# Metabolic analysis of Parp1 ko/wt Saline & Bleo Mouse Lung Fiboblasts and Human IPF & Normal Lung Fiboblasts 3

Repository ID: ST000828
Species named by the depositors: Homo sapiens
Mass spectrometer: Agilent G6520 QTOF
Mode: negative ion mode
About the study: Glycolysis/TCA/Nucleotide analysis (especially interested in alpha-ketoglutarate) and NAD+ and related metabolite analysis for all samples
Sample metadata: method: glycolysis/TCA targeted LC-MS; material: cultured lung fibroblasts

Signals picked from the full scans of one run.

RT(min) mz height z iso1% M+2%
23.39 857.975 1.0e3 - - -
23.39 208.073 6.5e2 - - -
23.39 1007.991 6.3e2 - - -
23.39 214.913 6.2e2 - - -
23.40 306.074 1.0e3 - - -
23.40 505.992 6.0e2 - - -
23.42 152.939 6.7e2 - - -
23.42 287.910 6.4e2 - - -
23.45 755.979 9.6e2 - - -
23.45 194.941 7.1e2 - - -
23.45 1063.024 6.1e2 - - -
23.47 284.269 6.1e2 - - -
23.49 1008.002 6.0e2 - - -
23.50 310.900 8.0e2 - - -
23.50 364.893 6.6e2 - - -
23.52 1063.019 7.9e2 - - -
23.52 176.980 6.0e2 - - -
23.54 311.907 7.0e2 - - -
23.55 299.003 7.7e2 - - -
23.57 156.986 1.0e3 - - -
23.57 209.936 7.6e2 - - -
23.59 152.939 6.8e2 - - -
23.60 288.909 1.6e3 - - -
23.60 270.883 6.8e2 - - -
23.60 177.036 6.3e2 - - -
23.62 116.965 7.8e2 - - -
23.64 984.004 1.4e3 - - -
23.64 968.001 1.1e3 - - -
23.64 978.969 6.3e2 - - -
23.65 156.944 1.1e3 - - -
23.65 364.888 8.5e2 - - -
23.65 306.858 6.3e2 - - -
23.67 209.933 1.1e3 - - -
23.69 1034.993 6.3e2 - - -
23.74 176.984 8.9e2 - - -
23.74 212.921 7.0e2 - - -
23.75 249.035 1.4e3 - - -
23.75 152.939 6.6e2 - - -
23.77 261.059 1.1e3 - - -
23.79 156.942 8.4e2 - - -
23.80 186.973 6.0e2 - - -
23.84 287.909 8.4e2 - - -
23.85 261.055 1.4e3 - - -
23.85 325.016 8.7e2 - - -
23.85 121.031 6.2e2 - - -
23.87 116.970 9.2e2 - - -
23.87 192.903 6.6e2 - - -
23.87 306.855 6.2e2 - - -
23.89 115.075 6.9e2 - - -
23.90 186.971 6.1e2 - - -
23.92 208.070 9.3e2 - - -
23.92 284.268 7.7e2 - - -
23.94 156.946 1.0e3 - - -
23.97 176.045 9.9e2 - - -
24.00 241.216 7.9e2 - - -
24.02 270.933 8.6e2 - - -
24.02 856.979 7.8e2 - - -
24.02 1007.993 7.4e2 - - -
24.02 693.972 6.6e2 - - -
24.04 209.936 7.9e2 - - -
24.05 156.989 5.9e2 - - -
24.09 257.818 5.8e2 - - -
24.10 256.236 1.1e3 - - -
24.10 314.906 9.7e2 - - -
24.10 246.887 9.7e2 - - -
24.10 176.982 7.4e2 - - -
24.10 143.106 6.1e2 - - -
24.12 259.922 8.7e2 - - -
24.12 260.917 5.8e2 - - -
24.14 984.002 1.3e3 - - -
24.15 959.990 1.3e3 - - -
24.15 1063.021 8.5e2 - - -
24.17 257.923 1.4e3 - - -
24.17 866.001 6.5e2 - - -
24.17 310.896 5.9e2 - - -
24.19 255.821 6.3e2 - - -
24.20 325.012 6.8e2 - - -
24.22 287.910 6.2e2 - - -
24.24 306.074 1.2e3 - - -
24.24 152.938 7.5e2 - - -
24.25 234.921 1.1e3 - - -
24.27 248.969 8.6e2 - - -
24.27 227.201 5.8e2 - - -
24.29 249.036 1.6e3 - - -
24.29 248.042 6.2e2 - - -
24.29 299.003 6.2e2 - - -
24.30 248.973 7.3e2 - - -
24.30 709.942 6.3e2 - - -
24.32 230.916 7.8e2 - - -
24.32 313.908 6.6e2 - - -
24.34 332.914 9.9e2 - - -
24.34 440.869 6.3e2 - - -
24.35 156.986 6.8e2 - - -
24.42 171.101 7.6e2 - - -
24.42 281.247 7.3e2 - - -
24.42 260.921 6.3e2 - - -
24.44 310.898 6.8e2 - - -
24.44 248.969 6.5e2 - - -
24.45 209.934 1.1e3 - - -
24.45 246.891 1.0e3 - - -
